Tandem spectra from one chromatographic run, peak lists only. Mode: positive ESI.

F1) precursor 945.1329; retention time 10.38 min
945.1397 100
943.6068 17
943.1514 21
942.9944 13
942.6615 13
942.1605 12
941.1276 8
929.0859 7
909.6355 9
907.6185 12
869.0590 7
865.9747 10
864.5754 7
864.0578 13
859.5862 13
849.1947 8
812.5139 7
812.1158 8
777.6259 6
734.4500 6
682.1528 11
667.4990 6
585.3254 8
582.9504 6
521.0292 8
435.2891 13
393.1227 7
389.9523 13
384.9914 6
383.9202 8
373.2462 8
373.0187 6
362.1838 7
321.2495 6
251.1223 7
137.1049 10

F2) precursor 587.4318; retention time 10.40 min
587.4287 100
585.4282 6
585.3496 11
585.2906 9
562.3570 6
540.9136 8
527.3832 9
503.3259 7
502.0319 7
494.0223 9
481.3403 6
451.1042 8
444.0054 6
385.1799 6
373.2286 9
369.1112 8
365.1900 7
329.1780 9
327.0440 9
309.3024 7
297.1351 7
289.9416 7
283.2635 6
277.2236 10
273.9387 8
241.2504 8
237.1112 9
217.0988 9
195.0994 7
185.1158 6
158.1032 6
125.0154 10
124.9319 6
123.0407 7
85.1014 7
81.0596 7

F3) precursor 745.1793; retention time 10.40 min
745.1722 100
743.5198 27
743.4097 29
742.7645 64
742.5005 25
741.5026 22
741.3567 25
741.0378 24
729.0027 26
725.8704 28
724.2562 24
723.6988 33
699.3447 20
696.3712 27
680.5474 21
667.1371 26
538.9252 21
528.9942 19
503.3039 19
454.9768 26
383.1619 24
357.2762 19
331.2312 21
245.1781 21
198.1274 22
193.1071 30
175.1357 21

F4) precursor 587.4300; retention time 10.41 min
587.4343 100
585.8843 4
585.4399 8
585.1295 4
585.0759 3
584.8799 4
584.6258 4
584.5098 4
584.4330 3
558.0267 7
543.0271 3
529.2547 3
529.2170 3
525.4328 3
522.0374 4
517.3167 4
458.8041 3
425.1963 5
418.9510 3
390.2679 4
348.9834 3
339.1533 3
335.1712 7
306.9217 3
295.1467 4
277.2255 3
265.1110 4
250.1130 3
241.1075 3
181.0805 3
167.0582 3
141.0925 3
123.0366 3

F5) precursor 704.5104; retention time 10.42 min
702.7883 43
702.5093 50
702.4714 43
702.0125 66
701.5925 66
701.4760 100
701.3964 51
700.8508 37
699.4647 33
687.4664 37
627.3793 40
612.3879 37
606.4836 46
584.0641 44
576.3796 37
554.3828 47
554.3528 36
539.0266 31
512.6741 39
506.5853 49
497.8425 54
479.0106 39
409.2796 41
372.9783 31
311.2131 54
293.1928 41
258.9189 31
211.0949 34
135.0065 37
117.0832 47

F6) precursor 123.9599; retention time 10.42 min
123.9619 100
107.0584 14
83.0618 30

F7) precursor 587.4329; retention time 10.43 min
587.4310 100
585.5386 6
585.4327 4
585.3721 7
585.3234 4
584.9474 3
584.3857 6
569.3601 3
567.0398 3
541.4156 3
503.0085 3
463.3323 3
463.0503 4
440.1548 3
376.9941 3
361.1982 3
329.1548 3
307.1540 3
291.3010 3
277.2251 3
267.2417 3
255.1287 4
254.9284 3
245.0322 3
237.1060 3
199.0977 3
196.0657 3
187.0928 3
175.1296 5
158.9675 3
153.0506 3
104.9924 3
81.0319 3

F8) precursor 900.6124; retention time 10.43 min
900.6097 100
898.9636 6
898.8754 5
898.6209 21
898.3714 17
898.1422 7
897.5929 8
897.2169 4
896.9169 4
896.6049 6
881.2783 5
879.0757 4
874.2835 4
863.0726 5
842.2643 5
841.9150 6
820.0442 4
815.5723 4
812.6139 6
768.2773 5
705.5158 5
670.4429 5
551.6827 8
549.2917 4
496.3280 6
446.9581 4
397.1196 6
311.2957 4
179.0518 5
137.0896 5

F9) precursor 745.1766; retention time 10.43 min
745.1741 100
743.3625 22
742.4794 29
741.5209 20
728.5009 12
676.0895 20
641.4421 24
626.4291 11
562.7112 15
555.3811 11
544.8953 12
541.8622 13
493.6672 11
468.3171 18
387.2339 10
382.1571 13
339.1461 11
325.2175 17
324.8860 15
306.1595 12
267.1681 15
259.1577 18
225.0087 12
197.0797 10
157.0922 14

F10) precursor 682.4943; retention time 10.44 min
682.4883 100
680.9678 90
680.8275 9
680.7186 33
680.5525 10
680.4538 48
679.6501 12
679.5377 9
679.4666 29
679.4063 8
676.5168 13
668.7888 9
618.2048 10
607.4031 8
532.9500 9
494.5334 8
440.2834 8
409.9303 9
395.0663 8
326.7224 13
311.1129 18
255.0605 10
184.8933 10
175.1311 9
173.0782 10
165.0814 8
163.1309 8
90.9763 11

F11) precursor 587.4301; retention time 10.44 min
587.4317 100
585.5127 2
585.4347 6
585.3495 4
585.2956 2
585.2551 3
584.9469 3
584.5897 2
584.4158 3
579.3362 2
577.9639 2
549.0199 2
544.0770 2
518.1810 2
510.5743 2
440.3905 3
400.9019 2
373.2025 2
360.9673 2
339.3046 3
335.1758 3
308.2935 4
299.2901 2
262.2570 2
218.9195 2
211.0951 2
209.0766 2
177.0798 3
147.0069 2
137.0895 2
128.0813 2
125.0237 2
101.0730 2
81.0313 3

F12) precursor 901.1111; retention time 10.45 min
901.1188 100
899.5000 9
899.3710 18
899.1344 16
898.8651 23
898.6710 13
898.5925 24
898.3674 13
898.1087 14
897.9886 13
897.1517 15
895.6105 9
894.8115 12
882.5132 10
881.5748 9
870.6950 14
869.3295 13
867.0718 9
861.2607 9
859.0892 8
745.8458 13
692.4548 12
613.3987 9
604.4306 9
595.0156 9
496.9288 9
320.0606 11
311.2952 10
271.0889 12
267.1255 12
262.9933 9
215.1387 10
165.0432 8
163.0744 11

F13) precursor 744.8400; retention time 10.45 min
744.8356 100
742.0477 22
741.8458 26
737.8549 24
735.2645 20
725.8276 23
725.1746 23
710.4775 25
707.0161 21
698.4688 23
681.2930 21
660.9411 22
457.3009 26
441.3214 25
439.1881 21
435.2882 29
393.0015 23
389.2432 22
380.2451 26
331.2315 37
272.1781 27
239.1272 23
207.1001 22
157.1252 31
101.1008 24

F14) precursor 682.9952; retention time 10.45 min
682.9923 100
681.4633 54
681.3027 12
681.2116 60
680.9628 88
680.7202 37
680.6514 9
680.5612 9
680.4534 49
679.6920 10
670.7070 9
658.4487 16
622.7646 15
620.3135 9
584.3994 15
554.3716 9
532.0217 13
411.6754 9
407.9218 9
379.1805 9
333.1700 16
319.1135 11
291.1213 9
281.1306 14
267.9930 16
255.1600 12
227.2519 13
223.1059 9
193.0833 12
168.0740 14
132.0250 12
99.0816 10
95.0862 12

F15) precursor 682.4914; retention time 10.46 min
682.4877 96
680.9616 49
680.7167 100
680.6181 7
680.4749 73
679.8467 12
679.4975 15
679.4195 14
661.9363 8
660.7321 13
649.4044 7
608.4225 7
587.9470 12
541.2415 9
525.3441 8
487.3211 7
467.3244 11
460.0894 7
369.3366 7
326.2576 7
311.1967 11
302.7152 8
299.7392 13
296.2964 10
259.0512 7
237.1103 12
219.9599 8
216.9255 7
215.1728 9
201.1281 9
185.0787 7
143.0443 7
101.0978 7

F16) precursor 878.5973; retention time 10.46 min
878.6046 100
877.0952 12
876.8501 12
876.6168 17
876.1296 20
875.6225 8
875.5529 7
875.1132 17
875.0561 7
874.1523 13
871.8123 10
866.5725 8
860.2375 7
859.2518 11
856.7894 8
850.5587 9
847.5955 11
844.0942 7
841.9385 13
841.0520 7
839.0275 9
793.5638 11
777.0013 7
770.5290 10
757.0322 8
754.9965 9
749.5100 8
682.4715 8
652.2641 7
608.0615 8
410.3303 8
371.2389 7
369.1458 8
217.1138 8
199.1138 11
186.1239 9

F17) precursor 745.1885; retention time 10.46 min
745.1800 100
743.5303 11
742.7549 8
739.5512 5
720.1547 6
706.9612 6
691.8585 6
680.4532 5
574.1218 6
545.4402 6
525.8695 5
525.3374 6
512.9839 6
404.8648 5
371.2386 7
369.9920 6
287.1158 5
209.1045 7
186.1242 10
177.0922 5
81.0305 9

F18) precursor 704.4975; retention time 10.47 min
702.9525 85
702.7799 64
701.9897 92
701.4816 64
701.3818 82
701.0248 74
700.9625 87
680.9547 67
680.7726 69
667.9569 64
642.5743 77
625.8252 67
576.3704 69
572.3773 69
539.1035 62
453.8021 82
395.0938 62
389.2490 62
371.1437 59
364.2835 72
329.1375 67
312.0993 77
287.0415 82
224.1676 62
215.1588 100
137.0530 56
123.0401 59

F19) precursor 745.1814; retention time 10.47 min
745.1804 100
743.5005 7
743.4052 15
743.3607 5
743.2018 5
742.9108 4
741.8491 4
741.5102 6
741.3502 4
734.7522 4
699.4642 5
670.9638 7
621.4175 6
612.4033 4
609.7449 5
401.2274 7
387.2488 5
367.0503 5
363.9223 6
346.7043 4
309.1158 5
285.8528 5
273.1815 5
257.1639 5
215.1598 7
186.1228 5
83.0618 5

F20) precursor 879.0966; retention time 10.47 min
879.0970 100
876.7534 11
876.6112 14
876.5371 10
876.1204 23
875.4319 10
875.2175 11
875.0718 10
866.3647 8
857.7625 8
832.8997 8
798.0443 19
782.8925 10
748.5217 8
743.2826 8
732.5610 9
729.3571 8
713.4155 7
686.4588 9
569.4013 13
509.8419 11
493.6601 11
491.0604 9
329.1936 8
295.1577 9
283.0022 8
243.0009 10
235.1358 8
213.0761 8
158.0185 9
149.0270 9
87.0405 10

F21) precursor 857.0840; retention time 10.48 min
857.0848 100
855.5573 15
855.3480 18
855.0894 40
854.8906 8
854.8347 15
854.6030 11
854.2730 9
853.6265 8
853.5695 21
853.4559 8
853.3528 18
851.2385 12
846.8041 10
829.5549 9
828.5713 9
820.0807 20
803.5148 12
795.5500 9
776.0030 17
735.1499 8
725.3387 10
655.4558 9
652.9705 9
643.9207 11
637.0463 8
633.4477 9
602.2475 11
583.3800 8
553.3417 10
481.2307 10
283.2631 8
255.1746 12
241.0473 8
198.0793 8
184.8722 9

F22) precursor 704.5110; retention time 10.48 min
704.5020 100
703.0078 16
702.5435 11
702.4788 13
702.0320 8
701.9530 13
701.5029 7
701.4264 15
637.5106 7
613.3442 7
612.8945 9
601.1130 9
584.3965 10
532.6691 10
516.3417 8
512.6754 11
485.3594 9
474.6594 9
409.2776 11
373.0207 14
363.9107 12
336.7218 9
322.2068 9
315.1614 9
305.8708 7
269.1056 7
261.1296 7
243.2128 8
234.1750 7
217.1058 15
123.0420 13
97.0606 9

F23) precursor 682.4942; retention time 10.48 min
682.4956 100
680.9618 38
680.8054 22
680.7058 61
680.5731 13
680.4604 30
680.0320 25
679.9677 12
679.4112 21
679.3428 13
678.9104 12
676.6163 16
665.0154 12
645.4497 10
572.9631 12
554.8275 15
476.0135 12
412.0498 14
401.2766 13
395.1899 14
384.1866 10
375.1805 15
365.1400 12
327.1481 11
313.2027 10
305.1562 12
288.1334 10
275.0047 12
264.2641 11
251.1219 14
233.0780 13
197.0611 11
184.9793 19
153.0821 16
121.0634 12
111.1153 23

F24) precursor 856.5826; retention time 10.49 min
856.5837 100
854.8403 10
854.6082 21
854.3096 9
854.1063 14
853.5947 9
853.4621 11
853.1362 9
852.1595 7
819.5464 11
791.0616 7
788.2011 7
728.0167 7
714.4125 7
695.0087 10
659.4224 8
632.9324 7
631.4099 7
583.3818 7
437.3301 6
313.1939 10
302.2031 8
283.2627 7
277.1743 9
235.0103 9
184.9812 6
173.0781 11
139.0622 6

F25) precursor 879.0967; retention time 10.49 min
877.2405 27
876.5687 28
876.2698 23
875.5664 25
875.0941 31
854.8351 32
853.5771 35
831.3384 25
826.3084 26
812.5520 31
810.9835 29
799.5496 20
797.9060 28
797.4979 26
797.0974 22
796.6228 24
791.0754 20
783.5376 23
769.0262 24
723.0148 23
697.3914 28
643.0233 21
610.0289 21
586.7712 25
410.4940 29
337.1272 23
330.8864 29
321.1460 25
320.1738 37
312.2992 22
311.3041 21
291.2125 37
283.2738 35
261.1023 21
217.1050 100
175.1217 22

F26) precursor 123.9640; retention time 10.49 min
123.9622 100
115.9640 17

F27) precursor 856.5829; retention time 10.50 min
856.5798 100
854.8422 25
854.5931 21
854.0848 15
853.6013 12
853.5463 10
853.3400 6
844.5952 6
834.5963 8
828.5661 7
818.5955 7
759.0991 6
748.5379 6
744.8326 6
718.0372 6
691.0905 6
634.9039 6
575.3220 6
554.8740 9
421.2056 6
411.2700 6
297.1266 9
254.1977 7
227.0939 9
173.0863 6

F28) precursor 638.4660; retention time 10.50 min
638.4674 100
636.9429 18
636.4609 17
635.3046 7
627.9716 9
610.4254 13
575.3948 7
573.0635 7
519.2084 7
505.4550 9
449.2452 7
409.0062 11
367.1914 7
359.1673 8
349.1740 7
335.1460 6
334.2776 9
329.0969 11
324.1495 7
301.0798 9
286.9962 10
285.2758 9
274.0269 7
261.0984 7
253.0293 9
244.1693 14
225.0695 9
221.0860 8
205.1533 8
113.1296 11
99.0784 12
